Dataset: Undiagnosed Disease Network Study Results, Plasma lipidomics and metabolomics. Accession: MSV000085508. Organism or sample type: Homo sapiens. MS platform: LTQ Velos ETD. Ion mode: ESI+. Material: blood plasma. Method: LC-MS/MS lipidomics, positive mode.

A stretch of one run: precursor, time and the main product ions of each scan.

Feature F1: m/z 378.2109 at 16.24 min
95.0762	371
97.1078	475
99.1035	835
101.0800	359
111.0392	594
113.1230	539
115.1424	542
123.0860	398
141.1116	359
157.1479	761
248.1476	606
318.2491	422
342.4232	235
361.3364	1000

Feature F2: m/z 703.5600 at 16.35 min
184.0566	1000
185.0176	234
185.9964	60
684.5459	106
685.5648	86

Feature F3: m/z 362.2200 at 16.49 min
99.0709	215
113.1223	190
115.1384	79
123.1438	106
141.1065	73
157.1491	151
232.2639	52
243.1954	96
285.1512	55
299.2874	57
317.2561	61
327.2314	104
344.3445	366
345.1980	1000

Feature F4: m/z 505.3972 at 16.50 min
375.2280	106
391.2465	79
417.1895	69
428.2744	61
445.1452	283
447.2121	206
459.2506	60
461.3568	84
469.4171	103
470.3489	100
475.1974	67
487.3450	1000
488.2107	416
496.8500	175

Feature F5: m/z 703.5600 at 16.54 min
184.0533	1000
185.0290	266
186.0149	100
573.4156	14
643.4937	10
684.5204	51
685.5726	141
686.5979	19

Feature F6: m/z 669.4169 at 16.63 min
283.3142	345
311.2882	654
367.2936	258
381.3154	242
425.2163	413
481.1772	304
539.3766	614
581.4186	326
593.4031	248
595.4841	351
609.4167	505
611.5164	1000
651.5140	959
652.5763	276

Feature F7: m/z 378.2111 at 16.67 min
85.0634	182
97.1211	385
99.1189	564
101.0927	226
110.9555	314
115.1450	354
123.1191	269
141.1597	325
157.0461	487
248.2197	452
318.1848	296
359.3996	188
360.2350	1000
361.1999	828

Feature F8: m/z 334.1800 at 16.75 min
99.0574	201
101.1168	377
112.9950	199
115.0178	314
123.1000	201
157.1649	213
167.1825	135
169.0737	231
171.0694	233
215.1865	210
274.1014	194
299.1889	245
316.2901	837
317.2202	1000

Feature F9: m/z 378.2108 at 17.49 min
97.0607	447
99.0564	680
111.0563	360
113.0929	324
115.0591	562
122.9430	219
141.1004	283
157.0782	449
231.2112	229
248.2166	233
318.3343	295
343.1747	210
360.3316	1000
361.1785	938

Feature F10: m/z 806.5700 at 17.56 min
184.0432	1000
520.4202	13
526.4937	12
622.5219	45
623.6318	19
745.5618	38
746.5491	412
747.5226	131

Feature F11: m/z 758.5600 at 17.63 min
184.0826	1000
185.0523	224
186.0248	48
497.3644	11
698.5585	16
699.6115	11

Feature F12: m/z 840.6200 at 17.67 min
502.4875	193
654.7032	78
655.7362	318
656.9863	39
657.6825	125
658.5316	35
710.6630	48
780.8053	105
781.5923	211
782.6695	1000
804.6920	130
805.6984	113
808.7213	98
822.6874	111

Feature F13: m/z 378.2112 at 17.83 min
97.0892	211
99.0530	500
101.0914	286
111.0937	192
113.0852	313
115.1444	250
123.0864	265
141.0793	156
157.0592	383
248.1770	180
318.2560	255
343.1555	182
360.2968	1000
361.1840	753

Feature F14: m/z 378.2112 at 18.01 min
97.1344	321
99.0276	543
101.1170	340
111.0326	229
113.0772	280
114.9769	382
123.0706	208
139.1244	176
157.1402	341
248.1659	460
318.2611	207
359.2711	195
360.2866	1000
361.2653	771

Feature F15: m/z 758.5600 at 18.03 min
184.0676	1000
185.0431	216
186.1149	71
281.1573	17
429.1620	13
497.5209	11
502.5881	15
503.2988	13
698.6287	20
740.5858	13
741.6930	12

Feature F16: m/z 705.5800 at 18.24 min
184.1009	1000
185.0737	250
186.0641	88
686.6468	66
687.6392	118

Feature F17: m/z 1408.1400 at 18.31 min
367.1279	14
685.6466	23
686.6244	25
703.6901	902
704.5891	1000
705.5011	210
717.6301	36
718.6100	46
807.7649	15
886.7057	592
887.6591	836
888.5989	219

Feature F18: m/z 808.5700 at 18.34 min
184.0715	1000
185.0515	172
186.0526	22

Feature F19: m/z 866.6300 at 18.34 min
347.0899	13
522.6257	29
523.6781	12
524.6465	16
681.6562	16
807.5668	152
808.6243	1000
809.5837	18
828.5937	165
829.7058	82
834.8935	21
845.7807	30
848.6978	110
849.5627	16

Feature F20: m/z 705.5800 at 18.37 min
124.9994	31
184.0729	1000
185.0765	248
186.0772	106

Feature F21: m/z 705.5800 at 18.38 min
184.0474	1000
185.0769	273
186.0699	89
686.6790	55
687.6579	111

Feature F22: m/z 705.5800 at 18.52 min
104.1066	10
124.9995	28
184.0729	1000
185.0766	263
186.0773	102

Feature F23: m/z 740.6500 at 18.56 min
184.0564	1000
185.0497	247
186.0465	99
520.6512	11
555.6585	10
599.6406	41
710.8315	223
711.8103	19
721.7270	16
722.7172	146

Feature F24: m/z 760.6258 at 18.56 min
146.9816	107
184.0730	36
537.5694	25
555.5802	22
577.5618	1000
578.5656	72
701.5545	492
702.5601	35
760.6277	40

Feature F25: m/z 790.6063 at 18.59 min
184.0948	552
524.3603	48
605.6696	44
610.6487	73
628.6222	30
649.5512	259
730.6640	31
731.5999	52
732.6121	1000
733.3624	20
760.3501	34
761.4305	24
772.5909	41
773.5971	101

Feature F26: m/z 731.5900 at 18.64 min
124.9995	22
184.0729	1000
185.0766	254
186.0773	100

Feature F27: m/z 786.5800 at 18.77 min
120.9655	21
124.9994	42
127.0037	13
164.0079	29
184.0730	1000
185.0766	383
186.0773	351
187.0807	67
623.5027	29
645.4837	85
743.4564	12

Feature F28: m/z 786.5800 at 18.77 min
184.0649	1000
185.0870	416
186.0590	387
187.1244	85
498.4100	14
645.6160	305
663.6664	27
743.5469	459

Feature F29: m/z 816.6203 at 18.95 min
184.0792	232
526.3288	31
631.6172	66
633.5821	12
675.5792	113
688.0063	20
756.5624	13
757.6589	27
758.6676	1000

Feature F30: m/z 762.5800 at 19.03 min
124.9993	44
127.0035	17
184.0729	1000
185.0765	430
186.0772	439
187.0806	111
188.0820	18

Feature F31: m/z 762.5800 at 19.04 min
184.0446	1000
185.0698	538
186.0491	519
187.0579	134
188.1528	24
499.4039	14
500.5471	12
505.5497	13

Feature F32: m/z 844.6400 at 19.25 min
184.1523	49
506.4097	11
659.7778	16
661.7327	28
747.6296	13
784.4644	59
785.6072	368
786.6637	1000
806.6101	521
807.6725	139
808.7337	28
826.6257	29
827.7551	11
844.6381	194

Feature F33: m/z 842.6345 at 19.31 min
135.8868	43
146.9813	325
184.0730	612
228.7918	39
292.0188	42
484.8685	56
591.6507	54
595.4709	39
599.1203	44
637.5179	212
659.5000	1000
783.4998	80

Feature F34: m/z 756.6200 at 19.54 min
124.9996	14
184.0730	1000
185.0766	330
186.0774	242
187.0807	33
756.6205	49

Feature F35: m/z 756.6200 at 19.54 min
184.0780	1000
185.0878	386
186.0580	231
187.1022	36
631.6559	23
632.7209	64
713.5396	12

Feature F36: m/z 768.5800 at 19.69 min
184.0640	1000
184.9985	184
186.0393	31
480.3774	11
481.3619	18
526.3369	38
527.3625	79
528.3513	16

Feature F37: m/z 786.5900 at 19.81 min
184.0611	1000
185.0413	176
186.0573	30
367.1923	32
462.3573	13
743.4985	256
756.3739	13

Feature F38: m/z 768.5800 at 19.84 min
184.0880	1000
185.0661	208
186.0430	58
481.4274	14
526.3876	37
527.4167	69
528.3463	43
586.7070	12
587.6906	49
588.7107	20
605.7750	12
709.6873	14

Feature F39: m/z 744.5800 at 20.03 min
184.0741	1000
185.0506	229
186.0571	57
481.4269	15
502.3597	27
503.3450	51
504.3131	33

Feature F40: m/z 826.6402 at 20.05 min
464.4058	313
553.4542	117
641.6089	242
643.4456	233
646.7374	156
741.7820	114
766.9506	302
767.6047	1000
768.6444	818
791.5613	169
794.7849	248
797.0209	230
808.5292	424
809.5352	230

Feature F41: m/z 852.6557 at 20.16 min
490.3367	74
670.8004	76
734.7982	70
735.6723	183
763.6862	81
792.6796	310
793.6425	657
794.6483	1000
816.8425	112
817.6942	139
833.8707	138
834.7104	139
835.6315	121
841.5539	84

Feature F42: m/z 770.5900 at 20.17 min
184.0332	1000
185.0207	212
186.0315	55
502.3541	22
503.3644	31
504.4078	13
629.4916	15
646.6486	14

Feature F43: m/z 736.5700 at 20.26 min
124.9996	34
184.0730	1000
185.0766	241
186.0773	102

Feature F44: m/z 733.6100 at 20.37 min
124.9992	22
184.0728	1000
185.0765	255
186.0771	102

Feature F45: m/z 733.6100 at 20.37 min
184.0613	1000
185.0658	287
186.0541	113
715.6730	179

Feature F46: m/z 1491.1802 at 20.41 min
713.6536	20
731.6454	520
732.6503	447
745.6987	32
746.7115	30
760.6484	712
761.6177	624
762.2802	17
774.6612	86
775.6708	80
863.8358	16
943.7438	967
944.7114	1000
1433.2052	24

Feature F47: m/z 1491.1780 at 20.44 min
713.6227	17
731.6150	496
745.6365	33
760.5902	670
761.2669	14
774.6267	78
863.7623	15
914.7234	16
943.6211	1000
944.2802	10
1432.1339	11

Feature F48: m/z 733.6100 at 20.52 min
184.0920	1000
185.0756	274
186.0862	109
715.7751	176

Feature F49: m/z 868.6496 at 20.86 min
464.5118	11
502.3685	90
506.5943	29
526.3361	16
584.3262	28
685.7462	19
783.6318	11
808.6738	94
809.7052	167
810.7414	1000
811.6309	12
832.8868	12
850.8670	13
859.6914	11

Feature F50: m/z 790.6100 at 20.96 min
124.9994	36
127.0036	13
184.0729	1000
185.0765	394
186.0773	392
187.0806	76

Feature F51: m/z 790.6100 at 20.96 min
184.0310	1000
185.0634	431
186.0436	375
187.0737	106
188.1218	16
527.4434	14

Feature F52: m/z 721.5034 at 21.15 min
184.1520	717
185.1132	294
186.1743	273
280.2449	192
563.3414	229
591.4987	203
596.6622	352
597.5459	567
598.6129	607
633.2615	243
661.3994	319
663.5450	1000
703.6362	901
705.5595	231

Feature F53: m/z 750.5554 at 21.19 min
125.0000	32
127.8378	15
146.9816	124
184.0729	1000
185.0763	216
186.0773	82
387.2852	15
538.4316	17
551.3284	37
599.3799	17
607.3871	34
625.5298	25
626.5178	54
668.7494	16

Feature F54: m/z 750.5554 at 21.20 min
184.0863	958
185.1276	203
361.3411	48
364.3113	125
387.3365	79
390.3591	137
609.7592	60
625.5848	1000
626.6027	732
651.6064	157
652.6267	50
663.6720	214
707.5604	63
732.7332	56

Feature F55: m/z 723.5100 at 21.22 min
184.1067	56
184.9950	42
465.2639	34
593.2714	56
598.6505	125
599.6499	411
607.5081	37
617.2628	47
625.5977	282
663.4811	531
664.5247	1000
665.3600	57
705.4963	242
706.6240	202

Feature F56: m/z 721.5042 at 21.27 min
124.9999	22
170.8543	17
184.0728	1000
185.0765	351
186.0771	240
270.1474	17
273.7675	23
321.0314	18
326.9128	16
340.1305	17
405.6898	19
551.3150	24
649.0137	23
655.5135	18

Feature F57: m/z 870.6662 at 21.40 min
184.0571	159
506.5161	15
528.3275	21
550.4395	47
687.6116	20
810.4400	58
811.6476	208
812.6981	1000
813.5788	15
834.6063	19
835.7731	17
852.5394	19

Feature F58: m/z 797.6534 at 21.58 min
184.0408	1000
185.0505	78
186.0549	32
527.4556	19
528.3837	25
737.6215	30
738.6520	51
779.7227	146

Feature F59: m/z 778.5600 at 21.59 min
294.3139	20
385.3582	183
386.3378	304
387.3334	147
389.4398	382
390.3362	1000
391.2421	22
392.3448	864
393.3186	946
394.3282	370
637.7279	11
748.7864	46
759.7010	210
760.6754	464

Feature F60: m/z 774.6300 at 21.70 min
184.0605	1000
185.0444	188
186.0449	35
198.0739	50
414.3113	40
481.2775	20
509.5187	11
633.5796	17
650.7007	37
731.6087	79

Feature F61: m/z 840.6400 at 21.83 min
184.0611	1000
185.0487	211
186.0671	64
525.3940	15
555.5616	13
781.6146	18

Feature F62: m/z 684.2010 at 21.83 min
149.0446	323
221.0839	476
225.0425	302
239.0943	143
266.2835	276
266.9986	91
281.0504	194
285.0087	204
299.0609	134
341.0171	1000
355.0692	604
359.0276	808
400.9837	170
429.0876	297

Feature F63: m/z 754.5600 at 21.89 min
184.0569	24
295.3416	17
312.3658	14
361.2806	162
362.2950	263
363.2759	167
392.3119	704
393.3002	1000
394.2985	602
613.6276	26
694.5290	13
695.6754	24
735.5613	110
736.6287	587

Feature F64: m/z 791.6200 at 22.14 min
124.9995	40
184.0729	1000
185.0765	303
186.0772	182
187.0806	17

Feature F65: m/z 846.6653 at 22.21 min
184.1029	20
615.8864	11
661.6812	154
662.7353	12
663.6500	25
705.6303	24
787.6392	420
788.7744	1000
808.6279	18
816.2127	79
816.9349	33
828.8248	21
829.8832	15
833.8701	14

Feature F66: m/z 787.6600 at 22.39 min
184.0152	1000
185.0407	223
186.0687	57
663.6518	11
768.6843	66
769.6566	144

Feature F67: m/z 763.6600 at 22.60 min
184.0575	1000
185.0559	259
186.0415	92
638.6314	522
639.6351	743
703.5947	16
744.6414	40
745.6866	92

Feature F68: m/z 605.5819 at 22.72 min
299.2831	560
300.2882	25
346.3784	465
569.7677	56
570.6157	595
586.5936	21
587.7686	85
588.5865	1000

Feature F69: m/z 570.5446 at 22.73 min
135.0845	84
137.1072	51
149.1142	62
225.2299	471
254.2677	228
271.2828	82
272.2844	1000
299.2844	490
328.2974	182
496.5502	104
553.4172	61

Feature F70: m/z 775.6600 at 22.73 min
184.0911	1000
185.0634	218
186.1458	47
650.7614	12
651.7703	10
756.7717	123
757.7928	113

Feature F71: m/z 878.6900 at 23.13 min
184.0661	1000
185.0422	192
186.0766	47
590.6441	12
591.5958	44
592.6305	21
694.8033	14
695.7529	22
860.8000	22
861.8546	13

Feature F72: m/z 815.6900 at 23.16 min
184.0869	1000
185.0609	268
186.0582	90
796.8927	30
797.7291	260

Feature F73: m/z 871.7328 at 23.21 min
484.4292	29
527.3431	51
556.3643	31
633.3732	55
687.9089	90
688.5955	1000
689.6487	84
718.5551	28
748.4962	22
776.7200	25
812.5644	606
813.8074	153
852.6002	24
853.8116	99

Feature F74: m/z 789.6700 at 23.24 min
184.0956	1000
185.0132	176
186.0245	33
770.7305	159
771.7208	81

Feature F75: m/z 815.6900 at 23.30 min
184.0939	1000
185.0324	283
186.0333	86
797.7189	292
806.8073	12

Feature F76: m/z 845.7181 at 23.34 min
184.0970	162
460.3444	67
461.5251	50
606.6404	49
607.4951	133
630.8682	54
635.4033	74
662.6254	55
683.7012	70
786.7786	146
809.7263	65
816.4093	1000
826.4291	57
827.7294	291

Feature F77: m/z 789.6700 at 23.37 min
184.0747	1000
185.0372	210
186.1242	50
770.7714	104
771.7417	125

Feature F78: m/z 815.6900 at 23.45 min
184.0589	1000
185.0530	329
186.1030	104
796.4880	17
797.7369	316

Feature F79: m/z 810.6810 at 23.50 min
124.9992	33
146.9815	150
184.0729	1000
185.0766	77
283.2602	22
587.5891	21
588.5964	16
626.5817	108
627.5865	626
628.5903	500
750.5723	17
751.5779	263
752.5823	245
810.6706	42

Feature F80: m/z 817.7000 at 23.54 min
184.0886	1000
185.0465	219
186.0483	70
788.7716	30
798.7802	57
799.7997	99

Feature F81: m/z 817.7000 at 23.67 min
184.0762	1000
185.0524	281
186.0831	101
757.7078	12
758.7690	17
761.7014	97
774.6440	13
799.7241	165
800.6011	17
808.7689	10

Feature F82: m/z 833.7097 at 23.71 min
184.0377	1000
281.1395	12
355.0357	39
356.0738	23
448.3455	10
449.4686	11
618.7719	20
644.6451	19
773.7538	12
774.6388	92
804.3342	373
815.7506	96

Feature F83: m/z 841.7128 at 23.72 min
184.0705	1000
657.9124	11
658.7000	27
716.7973	20
717.7538	51
780.7691	31
781.7029	301
782.6872	447
811.5492	125
812.2430	72
812.9056	17
823.1616	16
823.8319	146
832.0334	10

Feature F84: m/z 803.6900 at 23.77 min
184.0836	1000
185.0602	183
186.0642	28
784.7675	186
785.7980	80

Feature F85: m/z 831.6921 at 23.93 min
184.0367	1000
185.0381	25
186.0258	19
668.7217	47
669.6715	313
771.5205	54
772.6133	15
787.6405	15
788.7062	46
801.5360	21
802.6471	13
813.6663	393
822.0146	25
822.6867	11

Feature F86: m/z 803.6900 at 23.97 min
184.0649	1000
185.0465	170
186.0619	40
783.9945	11
784.7842	83
785.7465	135
803.6883	155

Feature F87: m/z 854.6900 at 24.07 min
184.0120	1000
185.0108	36
186.0556	10
592.5948	21
671.6274	16
794.6735	52
795.6544	60
837.6090	13
854.6896	188

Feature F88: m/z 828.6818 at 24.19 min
184.0286	1000
512.1234	21
620.8124	30
632.6985	50
633.6774	29
767.6843	50
768.7260	213
769.7202	117
798.5131	332
799.4248	576
809.9658	23
810.8904	82
811.6715	43
819.1453	19

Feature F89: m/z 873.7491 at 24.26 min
184.1380	123
599.5247	169
634.4927	137
635.4917	677
690.4651	1000
813.8652	92
814.7449	347
815.8276	248
837.8243	370
838.9722	99
844.0879	97
854.6978	210
855.8991	594
856.7380	269

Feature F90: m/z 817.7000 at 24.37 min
184.0726	1000
185.0437	250
186.0508	93
798.9336	16
799.7929	281

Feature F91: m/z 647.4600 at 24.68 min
329.7592	14
347.8022	51
385.7701	112
440.8717	60
441.5334	1000
479.4619	16
535.4523	23
591.5356	333
592.5590	23
